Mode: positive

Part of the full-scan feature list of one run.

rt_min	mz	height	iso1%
3.85	407.166	4.2e1	-
3.86	604.144	8.3e1	-
3.86	154.983	1.5e1	-
3.86	724.024	1.0e1	-
3.87	579.142	7.2e1	-
3.87	158.004	2.7e1	-
3.87	1216.201	2.1e1	-
3.88	636.070	3.1e1	-
3.88	112.025	2.0e1	-
3.89	111.024	5.9e1	-
3.91	100.512	1.0e1	-
3.92	113.965	2.4e1	-
3.92	101.047	9.1e0	-
3.93	662.070	2.8e1	-
3.94	325.034	9.1e0	-
3.97	130.972	7.4e1	-
3.97	112.019	1.8e1	-
3.98	111.026	5.9e1	-
3.98	113.967	3.3e1	-
3.98	139.029	1.3e1	-
4.01	596.168	6.8e1	-
4.02	128.948	1.9e1	-
4.03	154.990	1.4e1	-
4.04	128.974	1.7e1	-
4.06	141.963	6.2e1	-
4.06	102.092	6.1e0	-
4.09	732.034	4.1e1	-
4.10	1069.109	8.5e1	-
4.10	102.011	1.1e1	-
4.11	186.959	4.4e1	-
4.11	184.967	7.1e0	-
4.11	842.050	7.1e0	-
4.12	113.963	2.5e1	-
4.13	128.954	3.1e1	-
4.13	110.022	1.5e1	-
4.13	119.053	6.1e0	-
4.14	159.099	3.1e1	-
4.16	1130.288	6.7e1	-
4.16	139.032	1.4e1	-
4.17	1153.235	4.0e1	-
4.17	666.095	1.9e1	-
4.19	126.972	5.1e0	-
4.19	102.026	9.1e0	-
4.20	453.095	8.1e0	-
4.22	156.966	1.2e1	-
4.22	463.143	4.1e0	-
4.23	130.012	1.4e1	-
4.24	110.031	1.5e1	-
4.24	158.011	3.4e1	-
4.24	154.982	1.4e1	-
4.26	112.014	3.3e1	-
4.26	115.963	5.1e0	-
4.27	171.996	1.3e1	-
4.29	623.142	2.2e1	-
4.30	633.105	2.3e1	-
4.30	945.141	1.8e1	-
4.32	110.022	2.0e1	-
4.32	102.012	1.0e1	-
4.33	345.555	1.0e1	-
4.35	169.974	1.1e1	-
4.36	130.970	7.5e1	-
4.38	112.016	2.7e1	-
4.40	179.073	7.2e1	-
4.40	566.169	6.6e1	-
4.41	761.221	3.0e1	-
4.42	820.211	3.7e1	-
4.45	182.989	1.5e1	-
4.45	829.178	8.1e0	-
4.46	202.092	7.4e1	-
4.46	113.960	2.7e1	-
4.46	158.000	2.6e1	-
4.48	141.966	4.2e1	-
4.49	111.022	7.7e1	-
4.50	154.965	6.1e0	-
4.51	112.017	2.6e1	-
4.52	154.996	2.0e1	-
4.52	113.966	3.2e1	-
4.53	685.163	5.1e1	-
4.54	110.019	2.1e1	-
4.54	149.945	9.5e0	-
4.55	114.977	1.5e1	-
4.56	565.149	1.4e1	-
4.56	129.041	1.0e1	-
4.56	143.953	9.1e0	-
4.57	169.981	1.5e1	-
4.58	423.119	6.0e1	-
4.59	158.006	3.5e1	-
4.60	787.205	8.6e1	-
4.61	110.024	2.6e1	-
4.61	258.893	6.1e0	-
4.63	141.954	3.0e1	-
4.65	251.089	7.9e0	-
4.66	358.138	5.4e1	-
4.66	759.212	3.8e1	-
4.66	137.061	1.6e1	-
4.66	139.016	1.4e1	-
4.66	172.985	9.1e0	-
4.66	691.178	4.2e0	-
4.67	621.206	2.1e1	-
4.68	102.044	6.4e0	-
4.68	115.960	6.1e0	-
4.68	595.153	5.6e1	-
4.69	596.217	1.9e1	-
4.72	156.977	1.6e1	-
4.73	117.943	1.0e1	-
4.74	139.030	9.1e0	-
4.74	339.065	8.9e1	-
4.74	186.963	6.1e1	-
4.74	110.013	1.7e1	-
4.76	128.957	3.2e1	-
4.78	158.006	3.1e1	-
4.79	156.965	2.0e1	-
4.81	186.964	7.6e1	-
4.82	111.022	7.6e1	-
4.82	141.959	4.7e1	-
4.84	111.519	9.0e0	-
4.85	805.990	1.8e1	-
4.85	835.229	1.6e1	-
4.85	806.760	1.5e1	-
4.88	1564.251	4.6e1	-
4.89	102.030	1.2e1	-
4.90	100.507	1.2e1	-
4.92	111.987	1.2e1	-
4.93	201.023	9.4e0	-
4.94	851.262	3.7e1	-
4.94	101.053	9.8e0	-
4.95	128.950	2.7e1	-
4.96	112.017	4.0e1	-
4.96	110.019	2.5e1	-
4.96	129.039	8.1e0	-
4.98	112.970	7.1e0	-
4.99	102.020	1.7e1	-
5.00	671.189	7.1e1	-
5.00	139.018	1.3e1	-
5.00	140.996	6.1e0	-
5.01	114.973	1.1e1	-
5.01	201.029	9.1e0	-
5.01	313.147	4.1e0	-
5.02	113.968	4.6e1	-
5.03	515.195	6.0e1	-
5.04	101.043	8.3e0	-
5.06	112.016	2.6e1	-
5.07	186.963	7.5e1	-
5.07	609.164	3.7e1	-
5.07	595.162	3.2e1	-
5.07	139.027	1.6e1	-
5.12	127.041	1.5e1	-
5.15	117.936	5.6e0	-
5.16	110.016	2.7e1	-
5.20	113.966	4.2e1	-
5.20	128.964	3.8e1	-
5.21	139.982	8.1e0	-
5.21	114.968	7.2e0	-
5.21	112.971	7.1e0	-
5.23	126.960	5.1e0	-
5.23	112.020	3.6e1	-
5.24	139.028	1.9e1	-
5.28	102.012	7.1e0	-
5.29	101.053	1.1e1	-
5.30	771.251	3.9e1	-
5.30	589.074	2.9e1	-
5.30	516.111	9.1e0	-
5.34	469.028	1.2e1	-
5.39	552.278	1.7e1	-
5.39	110.018	3.9e1	-
5.39	112.519	7.1e0	-
5.40	112.012	2.7e1	-
5.41	112.022	3.2e1	-
5.41	169.990	1.6e1	-
5.42	141.963	5.0e1	-
5.43	149.959	2.0e1	-
5.43	129.056	7.1e0	-
5.44	145.942	1.1e1	-
5.46	143.964	9.9e0	-
5.47	112.014	3.8e1	-
5.47	117.966	5.1e0	-
5.48	241.892	1.4e1	-
5.49	100.509	1.7e1	-
5.49	685.178	1.2e1	-
5.51	101.040	9.2e0	-
5.51	853.204	9.1e0	-
5.52	129.044	1.2e1	-
5.53	691.203	5.1e1	-
5.54	186.966	7.5e1	-
5.54	736.263	2.2e1	-
5.56	112.523	1.1e1	-
5.58	102.020	1.5e1	-
5.59	115.971	5.1e0	-
5.62	110.019	2.8e1	-
5.62	117.931	6.9e0	-
5.63	141.963	5.3e1	-
5.63	149.981	7.5e0	-
5.64	111.985	1.1e1	-
5.65	158.008	3.5e1	-
5.65	641.161	5.1e0	-
5.66	719.220	8.7e1	-
5.67	145.934	1.5e1	-
5.67	151.949	1.1e1	-
5.69	113.962	3.6e1	-
5.71	149.957	1.8e1	-
5.71	112.958	6.9e0	-
5.72	112.019	4.4e1	-
5.72	113.015	9.1e0	-
5.73	671.274	5.3e0	-
5.76	172.993	1.2e1	-
5.76	492.133	1.2e1	-
5.76	101.054	1.0e1	-
5.78	186.963	8.7e1	-
5.79	145.929	8.1e0	-
5.80	635.262	1.8e1	-
5.80	139.024	1.5e1	-
5.80	151.963	7.8e0	-
5.81	579.132	7.9e1	-
5.81	141.966	5.1e1	-
5.81	110.018	3.8e1	-
5.84	111.530	9.3e0	-
5.86	101.041	1.0e1	-
5.87	154.977	2.1e1	-
5.87	130.014	1.4e1	-
5.89	141.962	5.8e1	-
5.89	171.999	2.8e1	-
5.89	775.180	1.7e1	-
5.91	155.007	1.1e1	-
5.91	131.967	6.1e0	-
5.93	111.983	2.2e1	-
5.94	143.961	1.4e1	-
5.94	173.002	7.1e0	-
5.95	236.928	1.1e1	-
5.96	158.006	3.5e1	-
5.98	169.978	1.5e1	-
5.99	184.986	2.4e1	-
5.99	165.987	4.1e0	-
6.04	110.020	3.8e1	-
6.09	101.045	7.1e0	-
6.10	113.024	1.0e1	-
6.11	331.076	2.4e1	-
6.11	100.512	1.6e1	-
6.12	128.952	3.4e1	-
6.12	143.027	7.1e0	-
6.13	112.961	1.4e1	-
6.16	113.966	5.0e1	-
6.16	157.033	1.0e1	-
6.16	303.867	1.1e1	-
6.17	153.958	8.3e0	-
6.17	187.949	8.1e0	-
6.19	112.013	4.8e1	-
6.21	100.511	1.5e1	-
6.21	102.019	1.3e1	-
6.21	158.004	3.4e1	-
6.22	112.019	4.2e1	-
6.22	171.998	2.9e1	-
6.23	143.950	1.3e1	-
6.23	151.955	6.1e0	-
6.25	130.007	1.1e1	-
6.26	149.960	1.9e1	-
6.27	156.977	2.3e1	-
6.27	111.520	1.6e1	-
6.27	471.277	1.0e1	-
6.27	165.985	8.1e0	-
6.28	100.522	5.1e0	-
6.29	139.024	1.3e1	-
6.31	128.954	4.1e1	-
6.33	112.522	7.1e0	-
6.34	102.014	1.4e1	-
6.35	149.959	1.9e1	-
6.38	171.993	3.3e1	-
6.39	112.965	1.4e1	-
6.40	796.269	8.0e1	-
6.40	111.518	1.3e1	-
6.40	858.202	6.1e0	-
6.41	874.196	6.3e1	-
6.41	779.222	4.0e1	-
6.41	130.004	1.5e1	-
6.41	143.041	8.7e0	-
6.41	762.766	8.1e0	-
6.42	169.974	1.8e1	-
6.42	115.965	1.4e1	-
6.42	780.212	1.2e1	-
6.43	112.982	6.1e0	-
6.43	112.020	4.2e1	-
6.43	129.038	9.1e0	-
6.45	159.964	2.6e1	-
6.48	100.507	2.3e1	-
6.49	156.970	2.2e1	-
6.49	419.139	1.4e1	-
6.50	112.520	9.6e0	-
6.50	119.053	6.1e0	-
6.51	143.954	1.6e1	-
6.52	158.002	3.1e1	-
6.53	102.017	1.5e1	-
6.54	141.962	5.9e1	-
6.54	129.035	6.1e0	-
6.56	113.966	4.7e1	-
6.56	303.874	1.2e1	-
6.59	184.983	2.8e1	-
6.59	149.956	2.3e1	-
6.59	156.963	2.2e1	-
6.60	153.963	8.7e0	-
6.62	549.288	2.6e1	-
6.63	100.511	1.6e1	-
6.63	139.997	1.4e1	-
6.63	112.967	1.1e1	-
6.65	149.954	1.5e1	-
6.66	129.050	1.1e1	-
6.66	117.964	3.4e0	-
6.67	157.033	8.7e0	-
6.69	113.971	4.3e1	-
6.69	102.031	1.8e1	-
6.71	145.951	1.0e1	-
6.72	102.011	1.4e1	-
6.72	286.916	5.2e0	-
6.73	111.526	1.4e1	-
6.74	113.962	3.3e1	-
6.74	154.986	2.2e1	-
6.75	128.965	3.7e1	-
6.75	159.966	2.5e1	-
6.75	185.980	4.1e0	-
6.76	137.985	5.1e0	-
6.78	110.020	4.3e1	-
6.78	115.966	7.1e0	-
6.80	188.949	4.1e0	-
6.82	149.955	2.3e1	-
6.82	131.968	9.1e0	-
6.84	139.027	1.4e1	-
6.85	112.514	8.1e0	-
6.85	313.920	4.1e0	-
6.86	112.017	6.9e1	-
6.87	102.093	8.1e0	-
6.87	111.521	1.6e1	-
6.89	154.993	2.3e1	-
6.89	126.977	9.8e0	-
6.90	113.014	1.2e1	-
6.91	128.959	4.7e1	-
6.91	182.984	3.2e1	-
6.91	112.520	9.5e0	-
6.91	100.011	5.1e0	-
6.92	143.964	2.0e1	-
6.92	117.929	4.1e0	-
6.93	155.002	1.6e1	-
6.93	171.995	4.6e1	-
6.95	172.985	1.2e1	-
6.96	182.981	2.8e1	-
6.96	129.044	1.1e1	-
6.97	149.964	2.2e1	-
6.97	199.993	1.8e1	-
6.97	201.011	1.5e1	-
6.97	176.971	1.0e1	-
7.00	158.003	2.9e1	-
7.01	161.001	4.1e0	-
7.02	157.026	5.3e0	-
7.03	139.022	1.5e1	-
7.04	112.959	1.4e1	-
7.04	140.958	8.7e0	-
7.04	154.991	2.7e1	-
7.04	202.948	9.1e0	-
7.06	127.983	3.0e0	-
7.07	111.522	2.1e1	-
7.07	112.525	8.4e0	-
7.07	102.016	7.5e0	-
7.07	102.033	7.2e0	-
7.09	110.019	4.6e1	-
7.09	271.186	3.3e1	-
7.09	102.502	3.9e0	-
7.09	210.951	7.5e0	-
7.10	159.965	2.3e1	-
7.11	112.517	9.1e0	-
7.12	223.999	1.0e1	-
7.14	145.935	1.6e1	-
7.15	149.958	2.8e1	-
7.15	139.024	1.6e1	-
7.15	303.882	1.6e1	-
7.15	102.024	1.2e1	-
7.15	117.932	6.4e0	-
7.15	142.990	5.1e0	-
7.16	169.974	1.6e1	-
7.16	102.098	7.1e0	-
7.19	128.950	4.0e1	-
7.19	154.988	2.3e1	-
7.20	143.957	1.7e1	-
7.21	182.980	2.5e1	-
7.21	113.023	7.6e0	-
7.22	210.908	4.1e0	-
7.25	139.026	1.4e1	-
7.25	114.981	1.0e1	-
7.26	102.027	1.4e1	-
7.26	187.980	1.3e1	-
7.26	100.010	5.1e0	-
7.27	145.944	2.0e1	-
7.27	149.953	1.9e1	-
7.28	111.985	2.1e1	-
7.28	131.958	4.1e0	-
7.29	110.021	4.1e1	-
7.30	102.091	1.0e1	-
7.31	112.017	6.7e1	-
7.31	155.010	1.1e1	-
7.31	101.078	5.8e0	-
7.33	186.958	8.7e1	-
7.33	102.505	5.1e0	-
7.35	100.511	2.3e1	-
7.35	111.979	1.4e1	-
